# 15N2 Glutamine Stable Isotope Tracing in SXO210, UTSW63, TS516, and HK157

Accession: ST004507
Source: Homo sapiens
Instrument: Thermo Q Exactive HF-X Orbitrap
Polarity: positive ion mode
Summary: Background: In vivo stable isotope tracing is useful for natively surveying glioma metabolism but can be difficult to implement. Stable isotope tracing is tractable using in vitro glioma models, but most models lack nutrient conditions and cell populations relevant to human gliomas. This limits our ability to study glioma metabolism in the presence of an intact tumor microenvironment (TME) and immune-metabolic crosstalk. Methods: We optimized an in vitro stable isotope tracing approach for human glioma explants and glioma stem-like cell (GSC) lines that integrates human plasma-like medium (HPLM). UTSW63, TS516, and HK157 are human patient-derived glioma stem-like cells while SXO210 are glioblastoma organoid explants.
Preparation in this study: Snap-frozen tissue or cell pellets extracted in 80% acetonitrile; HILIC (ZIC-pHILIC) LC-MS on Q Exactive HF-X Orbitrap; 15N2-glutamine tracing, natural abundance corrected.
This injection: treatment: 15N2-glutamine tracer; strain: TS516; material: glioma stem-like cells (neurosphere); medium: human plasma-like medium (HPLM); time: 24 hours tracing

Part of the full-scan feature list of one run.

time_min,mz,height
7.12,214.947,3.8e5
7.12,155.010,3.7e5
7.12,98.984,1.2e5
7.12,176.992,8.6e4
7.12,230.921,7.9e4
7.12,272.906,4.1e4
7.14,239.094,1.2e5
7.14,194.102,2.5e4
7.16,113.107,2.2e5
7.16,282.118,1.3e5
7.16,180.086,3.4e4
7.16,199.998,3.3e4
7.16,98.060,2.2e4
7.18,268.131,5.7e4
7.18,207.017,4.8e4
7.18,298.047,4.3e4
7.18,252.048,4.3e4
7.18,385.127,4.0e4
7.18,311.133,3.9e4
7.20,280.007,2.7e5
7.20,264.034,1.8e5
7.20,417.150,1.8e5
7.20,395.168,1.7e5
7.20,439.132,1.1e5
7.20,199.085,1.0e5
7.20,273.999,1.0e5
7.20,271.142,1.0e5
7.20,295.981,1.0e5
7.20,74.097,8.7e4
7.20,477.088,6.8e4
7.20,261.096,6.2e4
7.20,300.010,6.0e4
7.20,455.106,5.9e4
7.20,162.075,4.9e4
7.20,343.003,4.8e4
7.20,189.073,4.6e4
7.20,430.100,4.6e4
7.20,253.043,4.4e4
7.20,214.983,3.8e4
7.20,424.001,2.9e4
7.20,166.086,2.7e4
7.20,508.077,2.6e4
7.20,453.138,2.5e4
7.20,327.029,2.5e4
7.20,140.068,2.4e4
7.20,120.065,2.4e4
7.20,314.020,2.3e4
7.22,269.017,1.3e5
7.22,276.065,1.2e5
7.22,99.055,9.0e4
7.22,315.984,6.7e4
7.22,408.118,6.5e4
7.22,461.114,5.1e4
7.22,300.859,4.1e4
7.22,260.024,3.7e4
7.22,278.028,3.4e4
7.22,337.966,3.3e4
7.22,118.068,3.3e4
7.22,518.898,3.2e4
7.22,446.073,3.2e4
7.22,274.273,2.7e4
7.22,250.024,2.6e4
7.22,371.111,2.5e4
7.24,205.067,1.5e5
7.24,214.090,5.4e4
7.24,251.053,5.2e4
7.24,208.117,4.9e4
7.24,786.161,4.9e4
7.24,317.981,3.9e4
7.24,269.127,3.9e4
7.24,373.942,3.8e4
7.24,118.064,3.7e4
7.24,331.958,2.9e4
7.24,322.998,2.9e4
7.24,432.085,2.4e4
7.26,140.985,7.1e4
7.26,224.841,5.9e4
7.26,166.053,5.3e4
7.26,193.001,4.7e4
7.26,223.080,3.5e4
7.26,270.147,3.2e4
7.26,378.830,2.7e4
7.28,160.107,8.5e4
7.28,165.930,2.8e4
7.30,203.052,7.9e4
7.30,338.883,6.1e4
7.30,278.902,2.4e4
7.30,359.027,2.3e4
7.30,170.854,2.3e4
7.32,149.956,7.0e4
7.32,267.003,2.8e4
7.32,261.144,2.7e4
7.32,480.916,2.3e4
7.32,136.940,2.2e4
7.34,147.022,6.5e4
7.34,202.037,4.8e4
7.34,219.026,4.8e4
7.34,396.841,4.1e4
7.34,98.920,3.4e4
7.36,82.945,1.4e5
